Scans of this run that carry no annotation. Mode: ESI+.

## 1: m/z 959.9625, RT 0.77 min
959.9575;1.000
958.0248;0.226
955.4227;0.023
949.5907;0.019
903.0123;0.041
902.0212;0.034
758.0293;0.054
713.9612;0.091
691.9927;0.043
678.9595;0.036
657.9481;0.036
570.9659;0.025
563.9508;0.055
491.7849;0.083
468.9043;0.041
355.1331;0.021
354.3275;0.026
347.9484;0.080
335.9011;0.073
250.9281;0.047

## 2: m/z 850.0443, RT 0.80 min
810.0562;0.095
809.0042;0.305
808.0474;1.000
807.9431;0.271
765.9044;0.091
676.0214;0.081
675.9993;0.067
675.9355;0.048
655.9019;0.077
635.9988;0.065
584.9666;0.068
564.9758;0.101
563.9873;0.112
545.9925;0.053
543.9725;0.205
540.6697;0.050
524.9691;0.091
483.0128;0.081
477.9044;0.068
454.9376;0.054
452.9700;0.055
451.9526;0.057
432.9228;0.050
431.9564;0.057
416.9555;0.051
410.9693;0.072
388.9885;0.088
368.9836;0.071
363.9458;0.058
340.9232;0.099
328.9461;0.107
299.8982;0.070
248.9387;0.087
245.9478;0.132
235.9559;0.105
233.9816;0.071

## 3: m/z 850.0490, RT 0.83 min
850.0458;0.333
816.1944;0.056
809.0059;0.107
808.9540;0.090
808.0052;1.000
677.9584;0.051
677.0114;0.047
676.0019;0.105
657.0209;0.046
655.9666;0.054
609.2883;0.042
583.9716;0.049
563.9504;0.047
543.9590;0.072
520.9238;0.047
472.9404;0.076
471.9612;0.083
451.9603;0.104
431.9789;0.040
412.9136;0.040
360.9668;0.053
359.9236;0.044
333.9745;0.041
319.9392;0.061
297.9252;0.047
277.9562;0.056
268.0097;0.043
245.9429;0.062
236.9740;0.052
227.9387;0.046
225.1055;0.054
212.9141;0.044
123.0848;0.041

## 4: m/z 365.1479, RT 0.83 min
365.1441;1.000
360.2169;0.158
355.2189;0.138
342.1587;0.107
323.2654;0.087
320.1572;0.126
320.0614;0.049
307.1937;0.092
302.1644;0.160
299.1475;0.092
299.1279;0.092
265.0936;0.063

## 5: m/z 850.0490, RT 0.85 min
850.0476;0.398
809.0137;0.152
808.0043;1.000
696.0312;0.053
676.0142;0.171
675.9562;0.261
655.9733;0.097
635.9743;0.049
585.9538;0.049
583.9523;0.046
569.3392;0.064
563.9693;0.059
543.9528;0.068
479.9994;0.062
471.9715;0.094
453.9309;0.064
451.9644;0.059
431.9620;0.046
411.9536;0.111
401.9455;0.064
340.9279;0.048
337.9422;0.055
319.9348;0.064
257.9805;0.050
257.9561;0.059
250.9186;0.049
249.9040;0.053
248.9072;0.071
245.9443;0.053
243.9547;0.070
238.9534;0.045
237.9729;0.047
236.9740;0.055
225.9474;0.052
182.9739;0.067
175.9882;0.045

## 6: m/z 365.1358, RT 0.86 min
363.2588;0.627
363.2065;0.747
363.1693;0.836
322.9873;0.597
320.1887;0.821
301.1398;0.523
287.1272;0.582
277.1310;1.000
244.1016;0.493
237.1069;0.776
195.0968;0.702
163.0782;0.597

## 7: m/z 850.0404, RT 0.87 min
809.0527;0.086
809.0016;0.115
808.7914;0.058
808.0212;1.000
807.9513;0.175
807.8842;0.089
807.8276;0.126
807.6492;0.073
791.0447;0.043
675.9951;0.095
637.2640;0.062
636.0351;0.055
584.0190;0.089
563.9610;0.060
537.1618;0.046
483.0178;0.067
471.9459;0.049
411.9655;0.051
391.8273;0.044
348.9902;0.058
339.9613;0.044
331.8676;0.061
304.8535;0.060
299.9402;0.046
299.8120;0.053
257.8711;0.064
254.0048;0.044
249.8854;0.044
248.9360;0.052
246.9444;0.099
233.0263;0.044
232.9466;0.050
215.9497;0.061
187.9434;0.044
164.9259;0.044

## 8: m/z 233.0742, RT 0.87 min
217.1418;0.959
217.0610;0.500
209.9591;0.680
195.9499;0.569
174.9901;0.861
168.9583;0.278
167.0448;1.000

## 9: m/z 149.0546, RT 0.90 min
102.9662;1.000

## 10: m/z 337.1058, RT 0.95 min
335.3105;0.393
335.2282;0.955
333.2637;0.393
319.2645;1.000
319.2407;0.562
318.0630;0.258
294.9892;0.416
290.1609;0.438
284.0460;0.494
277.0698;0.596
275.2077;0.596
268.9810;0.337
211.2092;0.562
199.9853;0.573
171.0479;0.730
141.0592;0.888
133.0861;0.629

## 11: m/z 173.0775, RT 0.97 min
150.0141;1.000
148.9584;0.895
130.0329;0.298
125.9567;0.719
96.0317;0.790

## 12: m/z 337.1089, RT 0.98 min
335.2445;0.428
321.2182;0.546
320.1484;0.649
315.1605;0.935
311.1926;0.455
279.1235;0.727
269.1005;1.000
219.2802;0.675
181.1283;0.753

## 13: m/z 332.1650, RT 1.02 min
317.2862;0.173
315.1170;0.252
312.2558;0.184
299.2926;0.188
295.2273;0.150
265.1259;0.169
263.1466;0.154
251.9961;0.086
240.0861;0.154
167.1255;0.180
150.0764;0.203
149.0651;1.000
149.0264;0.428

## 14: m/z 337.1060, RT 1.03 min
331.2311;0.527
295.1143;0.727
294.9816;0.764
268.9183;0.654
267.0802;0.672
218.9872;0.873
211.1994;1.000
179.1402;0.800

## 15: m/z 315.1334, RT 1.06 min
313.2703;0.125
291.0177;0.166
280.1082;0.132
191.1337;0.253
164.9167;0.257
149.0566;1.000
149.0282;0.402

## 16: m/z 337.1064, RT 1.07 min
335.2402;0.833
331.2424;0.848
313.0919;0.697
279.1055;0.712
278.2357;0.788
241.1579;0.894
239.9753;0.182
229.0891;0.833
175.1131;1.000
149.0274;0.863

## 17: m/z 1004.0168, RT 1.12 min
946.0101;0.112
945.0219;0.300
944.9640;0.347
944.9034;0.082
944.0824;0.368
944.0082;1.000
943.9434;0.673
943.8810;0.177
943.7667;0.047
922.0116;0.171
789.7155;0.115
722.8991;0.132
503.3813;0.112
486.8530;0.147
472.7968;0.062
365.1835;0.144
297.1818;0.094
84.0756;0.159

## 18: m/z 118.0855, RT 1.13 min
118.1229;0.320
118.0879;1.000
116.9639;0.166

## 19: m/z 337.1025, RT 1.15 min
335.2292;1.000
319.2928;0.268
316.1913;0.268
294.1707;0.374
181.0846;0.317

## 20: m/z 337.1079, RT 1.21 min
337.1052;1.000
335.2336;0.074
335.1165;0.150
311.2185;0.064
307.1690;0.081
295.0303;0.083
293.1803;0.056
242.0231;0.040
219.9512;0.054
207.0982;0.050
197.0395;0.069
127.0794;0.083

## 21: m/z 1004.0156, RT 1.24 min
946.0510;0.083
945.0258;0.158
944.9453;0.199
944.8459;0.058
944.0049;1.000
943.8871;0.536
943.7739;0.201
845.9778;0.051
808.7283;0.043
773.0482;0.047
748.8040;0.058
696.7297;0.077
509.9205;0.092
358.7436;0.077
322.9735;0.075
288.1288;0.109

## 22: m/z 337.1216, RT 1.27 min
335.2645;0.548
335.1627;0.959
333.1732;0.397
331.2368;1.000
314.9273;0.616
294.1884;0.849
266.8873;0.685
165.0896;0.685
151.8973;0.274
150.0777;0.712

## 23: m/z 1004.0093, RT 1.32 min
946.0037;0.131
945.0331;0.122
944.9815;0.154
943.9875;1.000
923.0112;0.075
892.6745;0.079
858.0176;0.097
855.7857;0.092
787.7060;0.049
717.9471;0.041
668.9673;0.045
611.9256;0.066
569.1260;0.094
449.8603;0.073
353.1344;0.125
306.8716;0.077
254.9786;0.107
250.1639;0.110
158.0215;0.131
101.0318;0.120
86.0622;0.154

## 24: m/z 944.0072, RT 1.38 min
834.8269;0.852
743.1683;0.278
707.0935;1.000
655.2203;0.648
602.7570;0.296
583.8134;0.574
504.6577;0.815
411.9232;0.667
380.9109;0.648
349.9187;0.537
321.9279;0.759
232.0268;0.982
223.9037;0.630

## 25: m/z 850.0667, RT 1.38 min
809.9966;0.082
809.0576;0.115
809.0123;0.340
808.0060;1.000
697.2310;0.043
695.9694;0.053
677.0066;0.070
675.9976;0.155
675.9652;0.158
605.9633;0.050
523.9457;0.044
471.9598;0.091
451.9605;0.057
429.9495;0.046
412.9003;0.048
411.9294;0.060
409.9463;0.042
405.0482;0.056
383.9908;0.041
372.9748;0.044
359.9479;0.064
342.9495;0.046
340.9191;0.044
319.9305;0.077
313.1878;0.050
312.9341;0.059
300.9302;0.098
295.9869;0.080
290.9377;0.061
267.8932;0.071
258.9676;0.056
245.9419;0.061
234.9428;0.066
232.9369;0.052
230.9186;0.070
183.0891;0.063

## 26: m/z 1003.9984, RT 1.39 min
1001.9304;0.074
946.0367;0.071
945.8956;0.099
944.9935;0.122
944.8513;0.173
944.7872;0.082
944.0198;0.569
943.9686;1.000
943.8602;0.323
943.8146;0.184
943.7640;0.079
922.9997;0.091
771.8041;0.062
745.1991;0.091
690.7337;0.145
563.0957;0.113
445.1228;0.074
283.1698;0.051
86.1010;0.215

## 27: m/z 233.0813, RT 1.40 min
233.0797;1.000
217.1585;0.129
217.1084;0.123
192.9649;0.077
179.8890;0.105
159.1245;0.094
106.0294;0.149

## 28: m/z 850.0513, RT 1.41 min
850.0618;0.856
809.9705;0.093
809.0149;0.231
808.9617;0.096
808.4055;0.083
808.0052;1.000
807.9149;0.268
676.0209;0.226
675.9664;0.196
656.0048;0.088
636.0203;0.122
635.9440;0.101
605.0823;0.079
602.0720;0.098
584.0125;0.087
583.9760;0.085
564.0444;0.077
563.9743;0.080
562.0132;0.106
543.9744;0.149
471.9769;0.143
451.9715;0.149
432.9904;0.080
431.9738;0.085
413.0167;0.090
406.9376;0.077
383.9339;0.101
369.1248;0.077
349.9823;0.088
299.8907;0.099
291.9474;0.120
248.9251;0.143
236.9640;0.114
234.9617;0.098
233.0852;0.131
216.9811;0.087

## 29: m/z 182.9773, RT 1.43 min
177.9732;0.115
165.0929;0.266
165.0431;0.042
160.9691;0.132
159.9648;1.000
158.9681;0.097
141.9296;0.106
140.9623;0.088
131.9820;0.132
113.9629;0.270
111.0760;0.129
108.0928;0.129
105.0261;0.148
97.9583;0.062

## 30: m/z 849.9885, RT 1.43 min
809.9868;0.140
809.0558;0.086
808.9838;0.194
808.9117;0.090
807.9882;1.000
807.9319;0.500
788.0650;0.055
742.9323;0.045
676.9683;0.073
676.0193;0.050
675.9432;0.080
635.9777;0.054
634.0298;0.051
563.8978;0.045
543.9566;0.106
543.8967;0.062
524.8997;0.086
473.9406;0.047
451.9341;0.049
431.9325;0.058
427.9765;0.070
371.0524;0.051
359.9374;0.045
319.9307;0.077
260.9437;0.067
250.9144;0.050
248.9228;0.042
247.9459;0.044
247.9133;0.044
245.9161;0.042
238.9340;0.052
234.9612;0.042
233.9500;0.054
228.9046;0.045
175.9843;0.075
174.9975;0.048

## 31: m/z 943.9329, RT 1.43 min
931.0674;0.286
914.5764;0.589
866.8569;0.893
797.6693;0.429
793.8619;0.536
787.3673;0.572
695.2164;0.732
665.1301;0.250
585.0416;0.518
570.1216;0.446
559.7619;0.429
424.8617;1.000
385.1062;0.732
373.0745;0.750
333.2085;0.732
307.1868;0.232
78.9068;0.875

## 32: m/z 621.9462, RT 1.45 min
557.9969;0.388
540.9758;0.338
540.0266;0.475
539.9860;0.822
486.9888;0.256
477.9546;0.621
475.9910;0.594
457.9901;0.589
456.9830;0.324
455.9716;0.841
411.9593;0.338
393.9447;0.356
352.9434;0.265
352.9044;0.361
334.9511;0.302
332.9601;0.425
331.9557;0.311
329.9517;0.265
311.9863;0.288
311.9230;0.388
309.9532;0.311
296.9390;0.384
292.9121;0.393
290.0258;0.260
289.9496;0.315
288.9294;0.512
288.8954;0.315
287.9372;0.274
285.9555;0.333
269.9461;0.352
268.9157;0.333
267.1742;0.279
227.9002;0.297
225.9264;1.000
225.8941;0.256
212.9124;0.320

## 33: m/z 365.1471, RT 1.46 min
363.2744;0.931
363.2458;0.528
363.1826;0.361
363.1407;0.500
345.2910;0.958
344.8847;0.861
343.1475;0.820
331.2539;0.361
323.2422;0.597
320.1389;0.833
303.1751;0.569
247.0699;0.848
243.1984;1.000

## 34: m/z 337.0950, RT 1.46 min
335.1758;0.897
313.1329;0.765
313.0722;0.809
260.1203;0.794
199.1431;0.441
181.1582;0.956
181.0409;0.736
169.1287;1.000
123.0801;0.780
98.9517;0.897

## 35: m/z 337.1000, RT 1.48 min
335.2729;0.370
331.2831;0.642
307.1156;0.407
278.2230;0.543
275.1973;0.519
271.1266;0.420
269.1768;0.494
265.0815;0.617
217.1343;0.815
165.1402;0.617
95.0978;1.000

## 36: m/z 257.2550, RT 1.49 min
257.2545;1.000
239.2421;0.102
239.1939;0.048
237.2261;0.102
183.1745;0.108
181.1662;0.135
165.0864;0.078
149.1044;0.162
135.1268;0.245
124.1297;0.260
98.0599;0.210
96.9464;0.165
81.0711;0.156

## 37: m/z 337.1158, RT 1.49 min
335.2055;1.000
335.1750;0.563
297.0923;0.957
275.2529;0.648
270.1735;0.803
249.1391;0.563
216.0419;0.676
166.1544;0.760
156.9949;0.957
151.0952;0.957
143.1281;0.704
132.1324;0.972

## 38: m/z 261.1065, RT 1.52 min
259.1558;1.000
245.2446;0.405
243.1819;0.607
238.9069;0.722
235.2342;0.785
234.0750;0.430
221.1214;0.443
218.9687;0.456
200.2054;0.696
191.1865;0.798

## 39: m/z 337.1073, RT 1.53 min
335.3107;0.743
335.1778;0.546
329.1604;0.743
315.8999;0.288
315.1064;0.591
311.1630;0.364
308.1815;0.727
297.1783;0.652
296.9599;0.258
277.1866;0.682
271.0711;0.591
226.1066;0.758
175.1546;0.561
113.1119;1.000

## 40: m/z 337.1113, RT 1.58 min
335.2458;0.436
335.1894;0.756
329.2018;0.859
313.1285;1.000
245.0929;0.513
203.0681;0.436
157.0213;0.449
93.0621;0.756

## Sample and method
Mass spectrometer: maXis
Sample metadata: run type: blank
Title: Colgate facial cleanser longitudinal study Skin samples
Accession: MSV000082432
